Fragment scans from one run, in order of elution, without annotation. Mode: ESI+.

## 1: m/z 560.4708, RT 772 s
226.953; 1.00
515.327; 0.91
536.367; 0.71
557.451; 0.69
74.959; 0.67
457.266; 0.66
357.145; 0.65
379.933; 0.58
416.243; 0.56
515.046; 0.52
458.270; 0.50
331.031; 0.48
111.080; 0.46
318.057; 0.46
209.116; 0.45
468.119; 0.45
473.264; 0.45
428.327; 0.44
427.328; 0.43
475.290; 0.43
558.214; 0.43
415.218; 0.41

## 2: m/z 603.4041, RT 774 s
537.393; 1.00
603.406; 0.59
601.462; 0.35
515.216; 0.24
198.968; 0.21
355.070; 0.19
339.299; 0.19
276.935; 0.18
433.815; 0.18
162.999; 0.18
488.340; 0.18
192.041; 0.16
367.139; 0.16
481.249; 0.16
200.955; 0.16
435.253; 0.16
394.780; 0.16
533.465; 0.15
601.527; 0.14
314.038; 0.14
467.022; 0.13
329.250; 0.13

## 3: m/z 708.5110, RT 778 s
607.393; 1.00
551.333; 0.84
608.397; 0.53
663.455; 0.53
496.272; 0.34
664.460; 0.27
705.434; 0.23
352.170; 0.22
404.246; 0.21
337.012; 0.19
705.557; 0.19
537.383; 0.19
495.272; 0.18
706.541; 0.18
259.117; 0.18
437.199; 0.18
553.477; 0.18
505.325; 0.18
511.601; 0.18
666.413; 0.18
176.061; 0.17
501.214; 0.17

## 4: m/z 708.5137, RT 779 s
607.397; 1.00
551.331; 0.72
663.456; 0.58
608.393; 0.54
664.457; 0.42
495.265; 0.37
226.953; 0.34
496.272; 0.33
439.209; 0.19
497.270; 0.18
324.332; 0.17
705.440; 0.17
161.019; 0.17
176.064; 0.15
215.147; 0.15
664.532; 0.15
706.446; 0.14
107.962; 0.14
422.825; 0.14
487.789; 0.14
609.398; 0.14
160.034; 0.14

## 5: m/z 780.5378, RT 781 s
663.457; 1.00
607.394; 0.54
551.332; 0.52
664.458; 0.39
608.396; 0.39
244.169; 0.29
609.397; 0.25
552.328; 0.22
87.046; 0.18
122.100; 0.17
495.265; 0.16
442.073; 0.15
133.117; 0.14
176.062; 0.14
200.129; 0.14
287.187; 0.14
341.896; 0.13
433.985; 0.13
607.464; 0.13
116.077; 0.13
587.559; 0.13
119.120; 0.13

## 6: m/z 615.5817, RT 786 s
615.584; 1.00
216.930; 0.23
613.343; 0.21
150.028; 0.18
68.028; 0.17
469.773; 0.16
210.888; 0.15
131.111; 0.14
344.797; 0.14
177.115; 0.14
345.056; 0.14
344.030; 0.13
200.947; 0.13
339.821; 0.13
176.061; 0.13
433.946; 0.13
515.350; 0.13
106.967; 0.13
175.034; 0.13
588.863; 0.12
335.958; 0.12
201.949; 0.11

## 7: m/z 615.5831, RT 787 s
615.581; 1.00
226.953; 0.23
216.924; 0.20
158.963; 0.12
161.016; 0.10
256.965; 0.09
256.908; 0.09
238.904; 0.09
613.417; 0.09
80.956; 0.09
321.039; 0.09
612.916; 0.08
549.248; 0.08
209.911; 0.08
613.336; 0.08
613.629; 0.08
162.047; 0.07
204.983; 0.07
410.783; 0.07
612.960; 0.07
505.255; 0.07
354.892; 0.07

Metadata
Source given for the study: Homo sapiens
Mass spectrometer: maXis
Preparation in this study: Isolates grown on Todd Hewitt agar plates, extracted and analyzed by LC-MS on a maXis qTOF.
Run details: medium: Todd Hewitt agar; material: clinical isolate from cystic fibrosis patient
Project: CF Strains Todd Hewitt Agar
Keywords: Cystic fibrosis, bacterial isolates
